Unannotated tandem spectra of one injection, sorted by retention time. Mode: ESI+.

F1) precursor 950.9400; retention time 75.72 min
{"mz": [551.525,565.550,605.697,649.778,651.734,663.754,677.765,691.757,933.837], "ab": [587,98,98,77,87,101,999,80,105]}

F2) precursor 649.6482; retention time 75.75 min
{"mz": [141.160,155.138,169.160,183.164,197.245,211.232,221.281,225.220,226.156,239.262,253.288,267.285,281.290,297.286,309.264,333.267,337.413,339.350,365.121,374.334,375.374,376.431,393.455,394.370,562.413,593.514,631.626,632.710], "ab": [132,425,279,393,575,490,86,510,82,517,317,231,311,518,72,77,610,83,73,144,955,184,999,105,73,119,356,130]}

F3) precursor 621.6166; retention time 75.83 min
{"mz": [127.116,141.152,155.136,165.116,169.209,183.157,183.904,197.185,211.230,225.200,239.269,240.275,253.304,257.261,263.160,267.335,281.290,297.252,305.334,309.340,347.372,348.414,365.327,375.449,577.633,603.565,604.595,621.608], "ab": [210,308,523,84,423,376,133,413,541,300,569,92,211,167,94,184,212,772,87,700,959,94,968,149,226,549,385,999]}

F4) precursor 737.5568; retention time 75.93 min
{"mz": [155.054,184.139,185.088,186.077,189.205,201.113,245.289,263.246,279.296,303.306,319.326,369.371,376.326,399.490,425.382,457.479,475.283,509.510,601.583,613.683,639.780,663.528,664.531,677.458,683.537,701.718,719.668,720.516], "ab": [59,307,70,91,58,70,100,999,86,67,61,61,72,75,59,73,279,90,305,142,60,406,76,78,96,62,403,169]}

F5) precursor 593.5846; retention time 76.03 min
{"mz": [155.077,169.136,183.135,211.202,253.145,309.384,310.341,325.325,333.844,337.283,356.167,400.026,441.697,459.360,533.449,563.153,575.659,576.454,585.214], "ab": [105,51,57,86,143,504,86,133,48,116,64,98,63,72,47,62,152,186,999]}

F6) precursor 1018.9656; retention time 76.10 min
{"mz": [577.622,605.588,633.636,661.766,663.652,689.664,691.680,717.716,719.734,745.740,1002.052], "ab": [55,982,265,52,75,157,159,999,626,126,85]}

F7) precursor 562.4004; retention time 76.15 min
{"mz": [127.100,196.161,197.181,205.244,226.225,238.238,265.178,279.285,280.295,284.270,287.706,303.312,314.329,325.807,340.782,457.531,475.275,485.489,502.697,503.313,512.657,526.894,532.330,533.733,543.026,544.452,545.344,554.001], "ab": [96,61,60,46,69,102,59,58,95,47,65,47,48,47,70,54,198,71,52,48,55,97,79,47,51,999,592,87]}

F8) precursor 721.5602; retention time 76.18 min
{"mz": [184.056,185.033,469.266,495.334,542.906,575.668,580.461,594.890,595.492,596.444,597.549,598.558,604.546,606.444,623.572,661.460,685.867,703.744,704.568,709.789], "ab": [999,208,148,44,45,49,69,131,504,83,231,52,63,708,147,557,76,220,389,90]}

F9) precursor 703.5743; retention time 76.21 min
{"mz": [184.049,364.331,365.256,685.664], "ab": [999,124,83,218]}

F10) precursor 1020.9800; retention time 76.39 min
{"mz": [605.624,606.619,607.676,608.639,609.657,633.633,634.735,635.639,636.816,662.824,663.743,664.625,665.680,689.713,690.748,691.769,692.855,693.688,717.724,718.798,719.748,720.782,721.768,746.837,747.808,935.708,1004.060], "ab": [190,574,489,92,51,69,360,456,44,115,446,49,67,126,262,519,51,87,135,455,999,517,625,45,237,110,124]}

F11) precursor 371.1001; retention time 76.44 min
{"mz": [91.058,268.977,285.009,299.061,355.069], "ab": [168,88,999,61,388]}

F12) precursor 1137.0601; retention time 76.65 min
{"mz": [834.117,834.954,835.826,861.786,862.871,863.858], "ab": [68,149,311,100,543,999]}

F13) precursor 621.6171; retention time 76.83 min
{"mz": [141.146,155.163,169.168,183.159,211.218,225.229,239.286,249.251,253.283,267.269,281.310,285.266,291.310,297.302,309.271,325.280,337.285,338.246,363.285,386.938,439.316,527.372,547.824,577.431,603.728,604.623,605.418,613.665], "ab": [162,217,446,279,282,273,207,57,102,296,540,60,143,65,366,340,999,92,82,87,83,57,63,75,307,181,139,58]}

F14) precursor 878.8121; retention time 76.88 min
{"mz": [551.589,577.561,578.592,579.577,604.669,605.582,793.616,861.813], "ab": [81,999,135,956,58,858,41,143]}

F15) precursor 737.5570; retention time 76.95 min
{"mz": [175.118,183.951,185.106,211.079,245.214,263.230,277.721,301.285,303.304,389.208,473.252,475.300,481.061,494.472,517.856,527.728,591.880,601.532,602.722,611.621,613.574,621.192,663.563,677.486,681.659,700.438,719.723,720.525], "ab": [88,173,90,89,67,999,55,83,129,84,90,194,56,59,99,77,81,160,160,64,335,59,207,150,99,65,504,136]}

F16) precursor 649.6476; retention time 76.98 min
{"mz": [127.138,141.141,155.125,165.046,169.142,183.122,197.209,211.219,225.253,239.202,253.267,277.278,281.323,291.206,297.271,313.256,337.388,339.347,375.423,376.353,393.402,394.374,513.373,589.341,593.496,631.589,632.561,640.475], "ab": [92,168,363,64,340,354,373,323,431,544,528,68,186,57,379,65,584,117,924,148,999,90,82,61,200,445,275,96]}

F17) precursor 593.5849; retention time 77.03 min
{"mz": [127.148,155.074,183.210,197.180,253.206,267.260,281.285,297.364,309.339,310.344,311.308,319.387,327.317,337.256,341.993,353.410,377.901,382.010,435.352,444.347,459.017,533.201,537.320,563.049,575.454,576.495,577.394,585.184], "ab": [58,108,99,124,149,57,172,160,331,50,59,138,77,395,40,64,63,71,40,42,264,62,44,47,209,125,59,999]}

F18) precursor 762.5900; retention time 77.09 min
{"mz": [184.027,185.034,186.021,577.508,744.631], "ab": [999,215,86,175,58]}

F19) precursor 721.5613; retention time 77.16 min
{"mz": [184.064,185.005,392.360,461.229,469.307,495.577,580.664,592.485,595.374,596.299,597.522,598.750,606.356,623.473,634.847,661.554,703.589,704.521], "ab": [999,238,46,47,113,43,63,64,592,98,193,44,639,49,41,334,132,469]}

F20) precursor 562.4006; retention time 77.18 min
{"mz": [125.095,164.187,207.184,256.217,298.304,304.302,326.407,385.336,410.246,414.694,436.937,459.352,464.364,475.393,477.525,478.290,487.007,502.921,510.316,519.083,526.576,527.579,530.744,532.237,544.580,545.464,546.314,554.013], "ab": [85,83,115,131,138,103,95,143,98,106,175,137,85,394,81,200,133,318,92,195,98,156,288,114,999,605,115,94]}

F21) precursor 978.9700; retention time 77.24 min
{"mz": [457.273,547.403,565.640,579.558,593.786,621.540,649.842,663.816,677.783,678.927,679.945,691.749,705.799,719.799,720.649,727.152,798.455,811.528,847.910,893.880,894.516,949.597,961.770,962.418,964.397], "ab": [47,48,901,999,111,56,150,52,944,61,48,780,908,217,43,43,51,58,96,56,73,62,304,46,51]}

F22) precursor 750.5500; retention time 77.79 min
{"mz": [359.434,361.400,364.267,387.285,390.255,392.417,609.528,626.591,732.525,733.401], "ab": [44,134,999,484,584,227,150,81,220,67]}

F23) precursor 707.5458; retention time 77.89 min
{"mz": [184.008,185.079,267.303,427.367,455.259,552.456,581.830,583.458,586.724,592.349,609.732,689.627], "ab": [999,260,43,40,59,52,50,42,61,57,100,105]}

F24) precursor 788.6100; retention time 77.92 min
{"mz": [184.027,185.015,603.627,647.618,729.624,745.633,770.629,771.635], "ab": [999,47,279,53,58,55,43,97]}

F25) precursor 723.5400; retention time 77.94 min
{"mz": [360.307,364.154,365.334,577.527,597.285,599.527,625.683,663.445,664.529,705.746,706.531], "ab": [113,255,185,101,105,999,61,58,204,78,175]}

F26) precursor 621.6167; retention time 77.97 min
{"mz": [113.146,155.163,169.188,183.144,197.221,211.255,225.206,239.198,249.245,252.278,297.276,319.194,323.333,325.248,337.347,342.979,347.424,361.757,379.385,383.418,510.370,523.399,561.439,565.378,577.533,603.646,604.601,605.604], "ab": [226,422,374,536,121,533,471,273,179,181,404,155,192,384,160,169,898,166,265,141,126,183,187,147,192,999,526,220]}

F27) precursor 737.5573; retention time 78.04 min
{"mz": [184.127,186.097,217.197,263.268,301.282,335.266,367.347,385.257,457.284,475.332,494.390,503.128,519.281,596.364,601.749,606.463,607.486,613.670,639.716,663.579,677.466,679.389,681.468,691.932,702.577,719.393,728.713,730.201], "ab": [111,68,42,999,92,67,71,52,136,184,50,84,146,45,99,66,63,309,66,243,56,81,164,43,83,221,83,45]}

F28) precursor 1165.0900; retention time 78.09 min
{"mz": [861.861,862.884,863.860,890.040,890.911,891.872], "ab": [97,571,930,76,631,999]}

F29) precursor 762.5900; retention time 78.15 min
{"mz": [184.034,185.046,186.055,378.267,577.610,621.467,719.595], "ab": [999,262,101,53,201,57,48]}

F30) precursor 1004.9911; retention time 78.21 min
{"mz": [309.288,386.666,410.959,482.168,512.440,537.691,575.850,605.418,647.655,662.854,689.780,690.734,704.795,705.887,719.701,732.076,745.834,811.844,859.399,860.749,868.635,869.395,888.013,891.065,973.360,975.000,986.802,987.697], "ab": [230,359,468,556,432,422,237,238,400,361,392,423,440,617,261,660,627,274,999,263,434,532,232,644,325,447,990,643]}

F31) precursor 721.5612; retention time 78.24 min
{"mz": [184.026,185.071,323.396,363.266,464.545,469.301,564.431,578.600,580.510,581.486,594.422,595.448,596.326,597.521,598.738,605.060,606.462,615.918,623.623,639.001,642.566,661.542,685.864,691.232,703.651,704.576], "ab": [999,118,40,109,45,65,73,64,88,51,89,802,70,468,46,114,899,76,88,44,58,572,67,46,169,457]}

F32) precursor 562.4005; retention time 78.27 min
{"mz": [132.114,137.042,154.084,163.102,222.079,256.246,265.091,279.281,280.216,291.226,311.115,325.172,369.107,432.021,443.220,461.751,475.465,502.537,503.337,505.967,516.479,520.304,526.599,527.426,535.280,544.364,545.393,553.020], "ab": [114,166,147,197,246,269,163,304,133,172,291,199,126,170,217,161,235,199,295,298,190,162,238,495,143,999,432,119]}

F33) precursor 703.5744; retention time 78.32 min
{"mz": [184.005,364.250,365.258,685.629], "ab": [999,111,114,182]}

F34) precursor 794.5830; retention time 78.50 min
{"mz": [184.029,457.285,459.444,464.247,495.423,509.454,521.448,522.288,523.493,535.560,537.591,549.496,551.517,577.690,614.782,635.619,653.633,735.612,736.602,776.583,777.656], "ab": [791,80,51,59,146,46,288,45,559,77,95,453,106,58,69,69,999,323,77,153,134]}

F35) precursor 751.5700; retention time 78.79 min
{"mz": [155.803,267.330,277.282,360.266,361.341,362.358,364.266,365.327,366.439,387.351,388.356,390.323,391.361,392.385,393.359,610.638,627.670,653.696,663.762,708.615,709.522,714.411,733.636,734.537], "ab": [48,46,168,233,190,164,999,831,72,433,440,723,462,202,195,232,259,120,55,156,65,60,543,131]}

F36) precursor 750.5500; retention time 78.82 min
{"mz": [359.264,361.330,364.226,365.346,387.300,390.263,392.385,479.545,609.524,626.706,707.661,732.612], "ab": [86,199,999,48,485,700,257,43,117,51,48,351]}

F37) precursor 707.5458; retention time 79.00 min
{"mz": [184.005,185.057,581.622,583.623,592.414,609.493,647.545,671.760,689.646], "ab": [999,187,109,119,102,56,63,41,96]}

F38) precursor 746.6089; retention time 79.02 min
{"mz": [183.992,605.560,703.565,746.610], "ab": [893,999,264,61]}

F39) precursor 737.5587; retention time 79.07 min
{"mz": [184.061,185.007,247.281,263.298,301.254,357.348,401.403,432.948,455.365,457.466,475.404,480.683,521.542,578.977,601.690,604.920,606.992,611.471,639.566,663.534,677.597,679.675,681.806,694.766,695.458,701.461,719.795,720.583], "ab": [192,274,113,962,123,121,121,139,170,110,353,183,132,247,349,144,142,157,152,999,175,210,234,140,116,135,719,395]}

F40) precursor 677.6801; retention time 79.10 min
{"mz": [155.044,169.171,182.976,184.021,185.088,211.225,225.267,239.216,253.215,267.307,285.333,325.398,337.416,367.440,370.288,381.707,409.462,553.656,565.372,582.515,617.518,618.462,621.513,634.511,659.505,660.471,661.549,677.681], "ab": [137,209,87,157,75,303,172,167,280,411,70,467,253,80,80,63,74,89,67,75,358,82,148,62,590,623,386,999]}

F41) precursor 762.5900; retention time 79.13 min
{"mz": [184.003,185.007,186.065,378.325,577.591,621.631,719.568], "ab": [999,253,100,47,153,52,50]}

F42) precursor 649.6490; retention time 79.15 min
{"mz": [155.143,169.121,197.197,211.193,225.128,233.177,239.236,253.206,267.251,281.134,297.272,309.340,319.301,337.383,339.287,365.427,375.349,393.387,496.556,504.454,593.504,594.517,603.659,613.550,619.546,620.699,631.593,632.629], "ab": [392,415,244,586,359,125,317,548,274,400,430,232,124,420,384,194,526,999,190,118,307,229,161,128,201,122,762,282]}

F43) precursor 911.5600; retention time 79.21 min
{"mz": [282.937,629.636,649.578,650.540,651.532,669.635], "ab": [253,175,77,74,999,45]}

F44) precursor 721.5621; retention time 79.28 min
{"mz": [184.027,185.090,230.275,449.358,469.281,538.673,575.670,579.665,580.641,595.481,596.527,597.569,606.428,623.601,625.797,651.998,653.609,661.559,677.483,703.788,704.614], "ab": [999,192,41,52,94,50,48,46,97,902,42,357,806,55,51,41,64,274,66,208,210]}

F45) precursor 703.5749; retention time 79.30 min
{"mz": [184.009,364.266,365.240,685.711], "ab": [999,114,97,130]}

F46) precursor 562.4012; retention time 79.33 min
{"mz": [135.102,163.164,185.077,246.231,263.295,264.255,266.086,279.288,280.230,286.226,333.143,380.149,381.300,405.347,426.203,428.868,434.734,450.354,475.280,488.675,492.482,502.253,503.392,526.495,544.559,545.672,553.215,554.260], "ab": [43,56,76,66,49,83,49,224,223,75,44,44,60,85,43,90,111,72,59,44,94,59,68,64,999,241,50,58]}

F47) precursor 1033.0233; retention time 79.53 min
{"mz": [308.778,675.741,692.860,722.666,731.800,737.874,748.956,761.776,776.693,787.779,793.903,808.773,810.848,832.586,897.742,901.752,932.736,947.660,948.626,956.008,972.720,989.109,1015.100,1015.792], "ab": [49,205,65,125,64,195,167,85,67,79,159,86,126,74,73,84,114,999,98,101,111,197,193,467]}

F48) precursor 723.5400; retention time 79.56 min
{"mz": [360.331,364.262,365.372,444.362,577.590,596.432,597.635,599.527,608.583,625.695,663.474,664.619,705.919,706.617], "ab": [54,142,185,41,59,49,40,999,55,195,64,283,160,153]}

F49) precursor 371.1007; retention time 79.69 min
{"mz": [91.057,111.044,129.054,268.978,285.009,299.061,355.069], "ab": [155,88,55,65,999,60,186]}

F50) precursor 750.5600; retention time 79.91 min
{"mz": [184.111,359.226,361.218,364.295,365.313,387.279,390.278,392.378,609.605,626.562,707.532,732.588], "ab": [51,65,178,999,48,362,656,207,137,75,59,230]}

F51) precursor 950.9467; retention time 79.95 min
{"mz": [295.232,303.043,311.370,492.302,534.616,603.802,605.807,631.739,638.360,640.671,644.516,649.780,650.578,653.629,663.668,668.682,677.817,690.570,691.623,699.705,706.854,748.666,833.626,865.722,868.366,932.808,933.940,936.393], "ab": [222,192,134,105,91,158,516,455,113,90,105,89,111,91,162,107,999,429,645,156,91,138,130,157,90,309,227,95]}

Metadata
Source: Homo sapiens
Instrument: LTQ Orbitrap Velos
Preparation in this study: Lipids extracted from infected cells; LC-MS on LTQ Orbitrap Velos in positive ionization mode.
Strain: 2B4
Treatment: icSARS-CoV delta ORF6 mutant infection
Method: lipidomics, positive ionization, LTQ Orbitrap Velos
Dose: MOI 5
Time: 12 h post-infection
Material: cells
Project: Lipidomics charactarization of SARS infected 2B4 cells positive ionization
